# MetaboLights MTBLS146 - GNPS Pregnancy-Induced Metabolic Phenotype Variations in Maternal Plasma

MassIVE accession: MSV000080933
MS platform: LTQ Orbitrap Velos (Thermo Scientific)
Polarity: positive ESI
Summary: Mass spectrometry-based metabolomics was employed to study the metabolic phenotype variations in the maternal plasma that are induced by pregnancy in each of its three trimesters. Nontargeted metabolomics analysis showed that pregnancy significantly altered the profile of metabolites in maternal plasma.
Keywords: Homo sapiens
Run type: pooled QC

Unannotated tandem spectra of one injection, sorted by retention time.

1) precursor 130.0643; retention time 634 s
87.0349: 100
86.1043: 43
85.0892: 34
99.1116: 25
103.0872: 8
115.1186: 5

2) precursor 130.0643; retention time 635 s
84.0895: 100
87.1081: 25
112.1326: 19
113.1519: 14
85.0730: 6
86.0760: 6
98.0128: 6
103.1179: 5

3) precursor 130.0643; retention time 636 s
84.0712: 100
87.0167: 26
86.0969: 14
113.1295: 8
98.1336: 8

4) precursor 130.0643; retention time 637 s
84.1023: 100
102.0972: 33
87.0541: 20
113.1111: 15
112.0149: 14
86.0011: 13
85.1068: 11
98.0911: 10
88.0958: 9
99.1268: 4

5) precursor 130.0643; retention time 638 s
84.1149: 100
102.1320: 48
86.9921: 32
113.1444: 9
85.0946: 9
98.1195: 8
103.0964: 6
70.0942: 5

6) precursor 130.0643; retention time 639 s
84.0643: 100
87.0155: 34
102.1303: 28
112.1437: 20
86.0360: 14
98.1280: 11
100.1254: 6
103.0435: 6

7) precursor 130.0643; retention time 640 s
84.0775: 100
87.0527: 35
85.0415: 10
113.0959: 9
74.0380: 8
91.0350: 4

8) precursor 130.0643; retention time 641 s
84.1073: 100
87.0846: 28
88.1093: 13
112.0938: 12
86.1043: 8
98.0872: 8
97.0296: 5
56.0799: 4

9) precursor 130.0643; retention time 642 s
84.0590: 100
87.0629: 38
99.1026: 16
98.1104: 11
86.0997: 9
85.0633: 8

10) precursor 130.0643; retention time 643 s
84.0566: 100
87.0633: 37
102.1225: 31
86.0910: 21
112.1439: 18
88.0592: 15
99.0601: 15
113.1317: 12
98.1372: 11
85.0013: 10

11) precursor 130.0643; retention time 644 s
84.0452: 100
87.0174: 40
112.1068: 25
99.1165: 12
86.0237: 10
113.1400: 9
85.0255: 8
101.1308: 5

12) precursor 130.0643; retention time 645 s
84.0841: 100
86.9831: 35
85.0018: 11
86.0855: 9
98.1219: 8
99.1069: 8
113.1387: 6
101.0487: 4

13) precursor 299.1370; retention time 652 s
271.2382: 100
284.2077: 26
240.1892: 19
239.1863: 19
255.2262: 16
282.1993: 16
254.2138: 16
257.1952: 15
226.1902: 13
272.2053: 11

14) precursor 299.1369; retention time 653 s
271.2317: 100
284.2210: 28
240.2090: 22
257.2193: 18
255.2256: 16
239.1702: 16
254.2192: 16
282.2119: 15
272.2145: 12
281.2763: 11

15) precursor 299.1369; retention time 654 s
271.2327: 100
284.2357: 27
240.1846: 23
255.2331: 19
239.1964: 19
257.1927: 18
282.2242: 18
254.2070: 16
226.1923: 15
272.2218: 11

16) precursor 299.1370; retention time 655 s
271.2055: 100
284.1844: 29
240.1436: 22
255.1983: 18
257.1756: 18
239.1493: 17
282.1767: 17
254.1734: 17
226.1139: 13
281.2198: 13

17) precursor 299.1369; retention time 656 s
271.1848: 100
284.1699: 28
240.1601: 21
239.1843: 18
257.1905: 17
255.2103: 16
282.1692: 15
254.1838: 15
226.1254: 14
272.2098: 12

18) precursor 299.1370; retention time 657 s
271.2059: 100
284.1626: 29
240.1679: 23
239.1982: 19
282.2011: 18
257.2068: 18
255.2275: 17
254.1886: 16
281.2557: 14
272.2177: 12

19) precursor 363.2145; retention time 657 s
327.2664: 100
309.2771: 63
345.2652: 60
267.2216: 29
297.2489: 20
291.2447: 18
281.2287: 16
269.2102: 16
121.0932: 10
251.2153: 10

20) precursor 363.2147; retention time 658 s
327.3121: 100
345.3206: 59
309.3096: 58
267.2538: 32
297.2876: 21
291.2589: 18
281.2879: 15
269.2591: 14
121.1148: 12
249.2385: 9

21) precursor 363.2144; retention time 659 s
327.3397: 100
309.3143: 63
345.3220: 56
267.2798: 29
297.3327: 19
291.3110: 17
281.2864: 15
269.3074: 14
121.1220: 12
249.2713: 9

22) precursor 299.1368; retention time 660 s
271.1978: 100
284.1713: 28
240.1716: 22
255.1973: 21
239.1671: 20
282.1677: 19
257.2002: 18
254.1670: 17
281.1881: 16
272.2125: 14

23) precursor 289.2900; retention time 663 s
106.0971: 100
88.0913: 26
270.3281: 18
107.0653: 9
271.3260: 8

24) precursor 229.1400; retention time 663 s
211.1339: 100
147.0555: 36
129.0410: 30
212.1812: 10
201.1333: 8
193.1518: 7
197.1444: 7
187.1895: 7
111.0984: 6
194.1750: 5

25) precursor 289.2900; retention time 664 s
106.1211: 100
88.1085: 28
270.3250: 21
107.1166: 10
271.3221: 9

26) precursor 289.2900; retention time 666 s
272.0194: 100
257.3062: 54
261.2241: 48
253.3064: 45
243.2948: 41
141.0822: 26
189.2082: 20
229.2697: 18
225.0639: 17
215.2633: 16

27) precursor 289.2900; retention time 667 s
270.3784: 100
106.1431: 50
88.1429: 20
271.3744: 19
102.1533: 10
244.4016: 7
107.1359: 4

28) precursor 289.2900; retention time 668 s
106.1423: 100
88.1162: 39
107.1250: 14
245.3113: 4

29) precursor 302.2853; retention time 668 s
201.1742: 100
285.2698: 87
132.1087: 43
202.1512: 38
183.1723: 20
246.2724: 17
104.1006: 14
173.1433: 13
228.2664: 8
131.1437: 7

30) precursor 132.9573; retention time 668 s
105.1164: 100
88.9840: 85
101.0237: 49
91.0689: 7
87.0874: 7
88.0633: 4

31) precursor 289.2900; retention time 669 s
106.1288: 100
271.3333: 44
88.1022: 39
107.0997: 10

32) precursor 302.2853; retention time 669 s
201.1801: 100
285.2687: 65
132.1409: 57
202.1566: 43
183.2022: 23
104.1302: 20
173.1660: 14
131.1489: 12
228.2407: 10
158.2075: 7

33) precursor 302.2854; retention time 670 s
201.1602: 100
132.1209: 69
285.2686: 47
202.1549: 42
104.0945: 24
183.1413: 20
131.1233: 18
246.2532: 18
173.1600: 13
228.2823: 10

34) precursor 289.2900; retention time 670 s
107.1212: 100
103.1344: 19
257.1947: 5
202.1585: 4

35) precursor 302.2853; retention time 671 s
201.1688: 100
132.1060: 86
202.1537: 45
285.2426: 42
104.0849: 30
183.1494: 23
246.3088: 19
131.1065: 19
103.0746: 13
173.1496: 12

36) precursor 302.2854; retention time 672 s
201.1439: 100
132.1140: 81
202.1639: 38
285.2780: 37
104.1091: 28
131.1516: 22
183.1606: 21
246.2650: 16
173.1675: 12
158.1595: 12

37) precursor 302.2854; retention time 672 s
201.1420: 100
132.0891: 77
202.1100: 41
285.2430: 33
104.0947: 25
183.1382: 21
131.0903: 19
246.2915: 16
158.1551: 12
173.1065: 11

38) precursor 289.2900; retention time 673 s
106.1377: 100
88.1109: 39
271.3330: 26
107.1370: 6

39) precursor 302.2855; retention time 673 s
201.1176: 100
132.1170: 88
202.1479: 43
285.2174: 31
104.0975: 29
183.1296: 23
131.1270: 19
246.2309: 17
173.1612: 13
158.1285: 12

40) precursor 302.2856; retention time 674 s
201.1505: 100
132.1126: 90
202.1307: 45
285.2581: 29
104.0812: 28
183.1249: 23
131.1214: 22
246.2138: 18
173.1421: 13
158.1230: 13

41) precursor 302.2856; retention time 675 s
201.1585: 100
132.1319: 83
202.1651: 43
104.0967: 27
285.2358: 23
183.1527: 20
131.1391: 18
246.3089: 17
173.1583: 14
158.1747: 11

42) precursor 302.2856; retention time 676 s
201.1646: 100
132.0756: 81
202.1494: 44
104.1048: 28
285.2335: 21
183.1534: 21
131.1149: 20
246.2584: 17
173.1336: 15
158.1463: 13

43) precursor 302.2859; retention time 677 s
201.1757: 100
132.1224: 83
202.1600: 44
104.1055: 29
183.1451: 22
131.1106: 21
285.2536: 20
246.2727: 17
173.1627: 13
158.1767: 13

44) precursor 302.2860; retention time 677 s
201.1403: 100
132.0944: 87
202.1082: 42
104.0741: 29
183.1276: 22
131.1143: 21
246.2395: 17
285.2253: 16
158.1647: 13
173.1243: 13

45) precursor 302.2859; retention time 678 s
201.2002: 100
132.1505: 87
202.1812: 43
104.1209: 29
183.1764: 22
131.1503: 19
246.2874: 16
285.3302: 15
173.1662: 13
158.1782: 10

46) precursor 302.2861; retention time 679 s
201.1433: 100
132.1016: 95
202.1432: 41
104.0811: 33
131.1143: 25
183.1551: 22
246.2464: 19
173.1537: 14
158.1275: 14
103.1136: 12

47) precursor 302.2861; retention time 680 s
132.0968: 100
201.1800: 96
202.1463: 44
104.0823: 34
131.1257: 26
183.1445: 21
246.2931: 17
158.1250: 17
103.1290: 14
173.1609: 14

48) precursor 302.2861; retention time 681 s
132.1123: 100
201.1891: 84
202.1575: 37
104.0989: 35
131.1199: 26
183.1287: 20
158.1611: 15
246.2716: 14
103.1108: 14
173.1532: 12

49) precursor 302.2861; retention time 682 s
132.1050: 100
201.1519: 77
202.1461: 37
104.1283: 35
131.1305: 24
183.1730: 18
158.1700: 16
103.1168: 15
246.2845: 13
176.1780: 13

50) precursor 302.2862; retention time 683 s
132.1116: 100
201.1742: 74
104.1098: 39
202.1791: 37
131.1295: 26
158.1574: 18
183.1902: 17
246.2755: 14
103.1111: 13
176.1618: 12

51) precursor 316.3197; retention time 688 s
106.0845: 100
102.0714: 34
271.1677: 16
146.1272: 14
215.1858: 10
158.1656: 8
284.1559: 8
270.2121: 8
228.2623: 8
273.2549: 7

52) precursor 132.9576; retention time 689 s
88.9400: 100
100.9746: 85
105.0582: 30
87.1069: 7
91.1262: 7
88.1144: 6
119.0534: 5

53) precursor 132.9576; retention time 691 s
88.9782: 100
101.0091: 83
105.1015: 28
87.1124: 7
91.0828: 7

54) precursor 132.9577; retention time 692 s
101.0454: 100
88.9484: 100
105.1056: 30
86.9974: 9
91.1020: 6
88.1069: 4

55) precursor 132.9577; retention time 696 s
89.0317: 100
101.0660: 95
105.1266: 28
87.0268: 11

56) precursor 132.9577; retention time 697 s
88.9827: 100
101.0215: 91
105.1010: 25
87.0689: 9
88.0152: 6

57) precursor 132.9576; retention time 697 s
101.0350: 100
88.9735: 85
105.0945: 26
87.0917: 6

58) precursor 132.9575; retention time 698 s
101.0547: 100
88.9788: 92
105.1181: 23
87.0356: 8
88.0299: 7
90.0395: 4

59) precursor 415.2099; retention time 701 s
119.0947: 100
340.3403: 54
339.3634: 51
295.2009: 37
397.4050: 30
359.1708: 29
302.1986: 27
321.3978: 17
322.3740: 17
277.1940: 12

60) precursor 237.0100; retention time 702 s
207.0356: 100
204.9575: 54
192.9870: 46
208.9819: 38
208.0960: 12
223.0827: 9
179.0497: 8
195.1075: 7
219.1452: 7

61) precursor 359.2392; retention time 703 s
299.0537: 100
341.3317: 79
327.2259: 46
185.0539: 27
313.2819: 23
315.2803: 22
303.2097: 22
285.1154: 11
309.3248: 9
323.3150: 8

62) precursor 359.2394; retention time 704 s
299.0912: 100
327.4040: 35
185.1217: 31
313.2859: 21
303.2914: 16
315.3744: 15
323.3501: 12
326.7419: 12
301.3125: 9
331.3443: 8

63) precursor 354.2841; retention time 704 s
103.0982: 100
175.1119: 84
337.3210: 22

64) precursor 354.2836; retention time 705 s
103.1280: 100
175.1125: 85
337.3301: 19

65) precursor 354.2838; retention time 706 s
103.0947: 100
175.1084: 86
337.2975: 21

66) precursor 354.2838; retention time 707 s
103.1162: 100
175.1345: 84
337.3219: 22

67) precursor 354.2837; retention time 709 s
103.0800: 100
175.0866: 88
337.3039: 20

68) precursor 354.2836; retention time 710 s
103.1112: 100
175.0782: 80
337.2032: 24

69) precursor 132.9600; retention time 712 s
101.0398: 100
88.9850: 72
87.0911: 7

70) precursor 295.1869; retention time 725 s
232.9187: 100
277.3049: 41
183.0884: 40
263.2668: 18
251.0967: 10
265.2004: 8
264.2975: 6
218.9625: 5
259.2542: 5

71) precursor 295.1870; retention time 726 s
232.8917: 100
183.0702: 56
277.3345: 42
263.2455: 15
265.1913: 13
251.1376: 10
267.2557: 7
238.2933: 7
250.1688: 6
264.2773: 6

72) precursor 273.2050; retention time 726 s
161.0703: 100
143.0996: 77
241.1870: 17
129.1173: 7
228.1837: 6
255.1365: 5

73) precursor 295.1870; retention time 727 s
232.9228: 100
183.0740: 84
277.3193: 48
265.2290: 18
251.2089: 10
280.3293: 7
264.2609: 6
252.3096: 6
233.9867: 5
254.2584: 5

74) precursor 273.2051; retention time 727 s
161.0470: 100
143.0386: 79
241.1593: 17
129.0685: 6
255.1988: 4

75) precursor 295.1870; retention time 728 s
232.8958: 100
183.0802: 75
277.3069: 45
263.2201: 18
250.9753: 12
265.1463: 12
238.2203: 6
262.1380: 6
252.2137: 5
280.1963: 5

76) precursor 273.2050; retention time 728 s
161.0628: 100
143.0709: 74
241.1709: 16
129.0730: 5
111.0741: 4

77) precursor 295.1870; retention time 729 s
232.9512: 100
183.1624: 51
265.2413: 8
251.1279: 8
238.2865: 5
233.9499: 5
218.9853: 4
267.3227: 4

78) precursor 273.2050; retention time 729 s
161.0669: 100
143.0416: 75
241.1772: 17
129.0593: 6
229.1779: 5
230.2016: 4

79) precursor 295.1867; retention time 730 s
232.8926: 100
183.0502: 59
277.2916: 36
263.1809: 18
265.1563: 12
250.9902: 10
267.2046: 8
252.1758: 6
238.1912: 5
221.2516: 5

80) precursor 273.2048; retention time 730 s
161.0535: 100
143.0497: 67
241.1774: 17
129.0918: 8
111.0768: 4
228.1779: 4
230.1660: 4

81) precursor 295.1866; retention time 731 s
232.9133: 100
183.0686: 63
277.2721: 39
263.2038: 24
265.0649: 13
233.9145: 9
280.3124: 8
267.2562: 7
238.2665: 6
279.2983: 6

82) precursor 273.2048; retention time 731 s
161.1044: 100
143.0802: 71
241.3007: 14
229.2262: 5

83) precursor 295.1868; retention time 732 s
232.8781: 100
183.0429: 48
277.2862: 40
263.2444: 17
265.0767: 11
251.2191: 10
264.1889: 7
233.9053: 5
219.1433: 5
279.2402: 5

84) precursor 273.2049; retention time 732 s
161.0796: 100
143.0833: 75
241.2126: 18
129.1730: 7
228.1884: 5
215.1390: 4
230.1894: 4
229.1986: 4

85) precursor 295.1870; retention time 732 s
232.9080: 100
183.0719: 50
277.2972: 34
263.2876: 19
265.1052: 14
267.2316: 11
264.1594: 11
251.1437: 10
233.8384: 7
252.1848: 6

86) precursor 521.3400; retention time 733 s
502.7237: 100
503.5369: 40

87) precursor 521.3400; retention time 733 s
502.6635: 100
503.4115: 35

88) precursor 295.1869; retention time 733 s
232.8733: 100
182.9974: 38
277.2781: 34
263.2125: 17
251.0668: 8
265.1245: 7
252.0871: 7
250.2065: 5
233.8358: 5
280.3249: 5

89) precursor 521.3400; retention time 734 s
503.0623: 100
502.3104: 44

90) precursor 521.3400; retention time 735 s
503.4213: 100
185.1154: 8
504.1111: 4

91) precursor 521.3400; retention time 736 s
502.6598: 100
503.4476: 42

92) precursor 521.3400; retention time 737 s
502.5859: 100
503.3142: 32

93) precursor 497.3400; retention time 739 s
478.6853: 100
185.1280: 5

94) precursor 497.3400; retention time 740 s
478.6817: 100
479.5811: 62
185.1361: 5

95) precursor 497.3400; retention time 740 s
478.7410: 100
479.4910: 29

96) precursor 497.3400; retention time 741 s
184.2116: 100
479.4026: 48
185.0662: 6

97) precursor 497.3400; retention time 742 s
184.0639: 100
479.4871: 65
185.0556: 8

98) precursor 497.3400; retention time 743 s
478.5441: 100
479.3716: 32
184.0873: 27

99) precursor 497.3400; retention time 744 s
478.3637: 100
479.3265: 62
184.0904: 47
185.0502: 6

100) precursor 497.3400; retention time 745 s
184.1169: 100
479.4098: 64
185.0865: 6

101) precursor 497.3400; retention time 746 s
479.3326: 100
184.0774: 89
185.0273: 9
479.9611: 4

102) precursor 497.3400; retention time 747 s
184.0979: 100
479.3947: 86
185.0812: 8

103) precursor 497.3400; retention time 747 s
184.0909: 100
479.4102: 83
185.0778: 8

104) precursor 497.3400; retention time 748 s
184.0764: 100
479.3593: 97
185.0822: 8

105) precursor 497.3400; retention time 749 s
478.4193: 100
479.3231: 45
184.0492: 35

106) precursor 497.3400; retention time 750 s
478.4207: 100
479.3071: 37
184.0682: 30

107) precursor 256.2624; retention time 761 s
88.1019: 100
102.1145: 99
116.1122: 44
130.1296: 20
172.1776: 16
186.1682: 15
158.1584: 15
144.1466: 14
200.1759: 12
97.1293: 10

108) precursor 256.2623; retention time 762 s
130.1717: 100
172.2233: 79
158.1834: 79
144.1628: 61
214.2642: 49
74.1016: 24
95.1150: 24
111.1356: 23
107.1450: 17
114.1507: 16

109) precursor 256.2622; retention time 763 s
88.1133: 100
102.1403: 92
116.1551: 42
130.1426: 19
186.2148: 17
158.1849: 14
144.1479: 14
172.2040: 13
214.2319: 7
111.1002: 6

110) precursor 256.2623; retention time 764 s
102.1342: 100
116.1139: 44
158.1971: 20
130.1638: 17
172.2234: 17
186.2234: 17
144.1667: 13
97.1360: 9
111.1441: 5
81.0884: 5

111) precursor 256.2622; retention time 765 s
88.0997: 100
102.1071: 93
116.1002: 43
130.1507: 18
144.1595: 18
186.2012: 16
158.1514: 16
172.1791: 15
200.2058: 15
214.2287: 10

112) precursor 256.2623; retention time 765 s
102.0949: 100
88.0932: 98
116.1498: 43
130.1279: 20
186.1985: 19
144.1198: 18
200.1802: 15
158.1529: 14
97.1190: 12
83.0917: 8

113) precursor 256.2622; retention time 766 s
88.0904: 100
102.0904: 92
186.2261: 19
130.1721: 18
172.1575: 17
158.1384: 17
144.1266: 15
200.1638: 14
214.2130: 10
100.1400: 9

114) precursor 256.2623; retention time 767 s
88.1009: 100
102.1327: 97
116.1463: 46
186.1719: 19
130.1634: 18
172.1758: 15
158.1589: 13
135.1723: 5
86.1178: 4
114.1518: 4

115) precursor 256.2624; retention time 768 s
88.1084: 100
102.0978: 93
116.1184: 41
186.1416: 18
200.2201: 16
130.1000: 16
144.1328: 16
172.1707: 13
158.1485: 13
83.0854: 9

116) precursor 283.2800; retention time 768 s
266.3361: 100
247.3093: 35
163.1626: 7
149.1263: 7
97.1221: 7
150.1652: 6
178.2174: 5
177.2047: 5
95.1322: 5
142.1330: 5

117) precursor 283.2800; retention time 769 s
266.3211: 100
248.2823: 78
164.1874: 6
150.1274: 5
135.1081: 5
149.1665: 5
95.1202: 5
97.1349: 5

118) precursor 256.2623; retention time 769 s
88.1108: 100
102.1358: 96
116.1359: 38
186.2235: 19
172.1819: 15
158.1711: 15
200.1990: 12
214.2209: 12
97.1191: 11
81.0634: 5
